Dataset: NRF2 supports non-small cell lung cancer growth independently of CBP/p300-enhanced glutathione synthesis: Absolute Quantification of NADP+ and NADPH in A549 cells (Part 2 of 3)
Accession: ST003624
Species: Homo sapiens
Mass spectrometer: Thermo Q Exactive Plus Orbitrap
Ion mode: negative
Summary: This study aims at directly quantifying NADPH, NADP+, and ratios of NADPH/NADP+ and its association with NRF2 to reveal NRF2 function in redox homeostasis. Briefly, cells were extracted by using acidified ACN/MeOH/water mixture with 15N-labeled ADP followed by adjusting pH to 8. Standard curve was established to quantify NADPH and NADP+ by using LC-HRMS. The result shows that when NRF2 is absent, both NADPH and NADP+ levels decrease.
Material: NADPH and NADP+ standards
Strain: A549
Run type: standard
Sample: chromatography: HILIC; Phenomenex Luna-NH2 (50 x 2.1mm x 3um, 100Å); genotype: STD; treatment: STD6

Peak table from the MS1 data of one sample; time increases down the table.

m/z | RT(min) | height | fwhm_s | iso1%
216.982 | 9.43 | 4.0e4 | 5 | -
141.030 | 9.43 | 3.4e4 | 3 | -
155.947 | 9.44 | 1.6e6 | 5 | -
94.981 | 9.44 | 1.1e6 | 4 | -
175.043 | 9.44 | 9.8e5 | 9 | -
132.982 | 9.45 | 4.6e5 | 4 | -
73.030 | 9.45 | 4.0e5 | 1 | -
141.028 | 9.45 | 3.9e4 | 16 | -
76.970 | 9.46 | 3.0e5 | 5 | -
720.949 | 9.46 | 2.6e4 | 4 | -
94.981 | 9.47 | 1.0e6 | 2 | -
132.982 | 9.47 | 4.8e5 | 5 | -
83.025 | 9.48 | 2.3e5 | 103 | -
155.947 | 9.49 | 1.6e6 | 3 | -
172.951 | 9.49 | 7.9e4 | 4 | -
173.961 | 9.49 | 3.1e4 | 10 | -
73.030 | 9.50 | 4.2e5 | 2 | -
94.981 | 9.51 | 1.1e6 | 4 | -
61.988 | 9.51 | 1.1e6 | 3 | -
330.947 | 9.51 | 6.9e4 | 400 | -
172.970 | 9.52 | 2.6e4 | 4 | -
73.030 | 9.53 | 4.1e5 | 5 | -
119.017 | 9.53 | 3.2e4 | 24 | -
175.043 | 9.54 | 9.9e5 | 5 | -
60.020 | 9.54 | 4.4e4 | 2 | -
216.981 | 9.54 | 3.7e4 | 11 | -
217.026 | 9.54 | 3.1e4 | 3 | -
141.030 | 9.54 | 3.1e4 | 3 | -
202.030 | 9.54 | 3.1e4 | 4 | -
142.020 | 9.55 | 1.5e6 | 1 | -
172.952 | 9.55 | 1.3e5 | 3 | -
299.013 | 9.56 | 3.0e4 | 5 | -
143.021 | 9.57 | 3.0e5 | 9 | -
175.043 | 9.58 | 1.0e6 | 2 | -
154.941 | 9.58 | 1.1e5 | 5 | -
94.981 | 9.59 | 1.1e6 | 2 | -
61.988 | 9.59 | 1.0e6 | 2 | -
155.002 | 9.59 | 3.9e5 | 5 | -
141.012 | 9.59 | 2.9e5 | 13 | -
99.007 | 9.59 | 2.3e5 | 8 | -
216.981 | 9.59 | 2.7e4 | 6 | -
156.944 | 9.60 | 1.0e6 | 5 | -
132.982 | 9.60 | 4.8e5 | 5 | -
172.950 | 9.60 | 7.5e4 | 15 | -
172.952 | 9.60 | 6.8e4 | 3 | -
532.983 | 9.60 | 5.6e4 | 8 | -
216.983 | 9.60 | 3.9e4 | 6 | -
94.981 | 9.61 | 1.0e6 | 1 | -
116.929 | 9.62 | 2.1e5 | 40 | -
154.941 | 9.62 | 1.3e5 | 8 | -
96.978 | 9.63 | 2.9e4 | 16 | -
143.021 | 9.64 | 2.9e5 | 5 | -
94.981 | 9.64 | 1.1e6 | 3 | -
61.988 | 9.64 | 1.0e6 | 5 | -
141.029 | 9.65 | 3.7e4 | 5 | -
216.972 | 9.65 | 3.0e4 | 14 | -
73.030 | 9.67 | 4.0e5 | 3 | -
156.944 | 9.69 | 9.3e5 | 2 | -
216.983 | 9.70 | 4.5e4 | 10 | -
156.944 | 9.72 | 9.5e5 | 2 | -
154.941 | 9.72 | 1.3e5 | 16 | -
141.012 | 9.72 | 3.1e5 | 12 | -
61.021 | 9.72 | 6.3e4 | 2 | -
61.021 | 9.73 | 6.3e4 | 2 | -
76.970 | 9.74 | 3.2e5 | 3 | -
172.951 | 9.74 | 7.6e4 | 8 | -
250.361 | 9.74 | 2.9e4 | 5 | -
155.947 | 9.75 | 1.5e6 | 5 | -
61.988 | 9.75 | 1.0e6 | 4 | -
73.030 | 9.75 | 4.4e5 | 7 | -
68.996 | 9.75 | 1.2e5 | 26 | -
216.986 | 9.75 | 7.3e4 | 92 | -
173.962 | 9.75 | 3.8e4 | 7 | -
172.966 | 9.76 | 7.1e4 | 3 | -
78.959 | 9.76 | 3.9e4 | 56 | -
94.981 | 9.76 | 1.1e6 | 4 | -
141.012 | 9.77 | 2.8e5 | 14 | -
376.045 | 9.77 | 3.3e4 | 3 | -
217.026 | 9.77 | 2.9e4 | 11 | -
61.021 | 9.78 | 7.5e4 | 7 | -
172.966 | 9.79 | 6.4e4 | 4 | -
155.951 | 9.79 | 3.0e4 | 5 | -
61.988 | 9.80 | 9.8e5 | 2 | -
76.970 | 9.80 | 2.9e5 | 2 | -
89.025 | 9.80 | 1.5e5 | 43 | -
60.020 | 9.80 | 4.0e4 | 2 | -
132.982 | 9.80 | 4.7e5 | 8 | -
143.021 | 9.81 | 3.0e5 | 8 | -
172.964 | 9.81 | 5.2e4 | 2 | -
61.988 | 9.82 | 9.2e5 | 1 | -
116.929 | 9.82 | 2.4e5 | 13 | -
120.022 | 9.82 | 3.2e4 | 6 | -
156.944 | 9.82 | 1.1e6 | 2 | -
76.970 | 9.83 | 3.0e5 | 1 | -
73.030 | 9.85 | 3.9e5 | 3 | -
94.981 | 9.85 | 1.2e6 | 11 | -
156.944 | 9.85 | 1.1e6 | 6 | -
61.988 | 9.85 | 1.1e6 | 16 | -
175.043 | 9.85 | 1.0e6 | 16 | -
174.955 | 9.85 | 7.7e5 | 90 | -
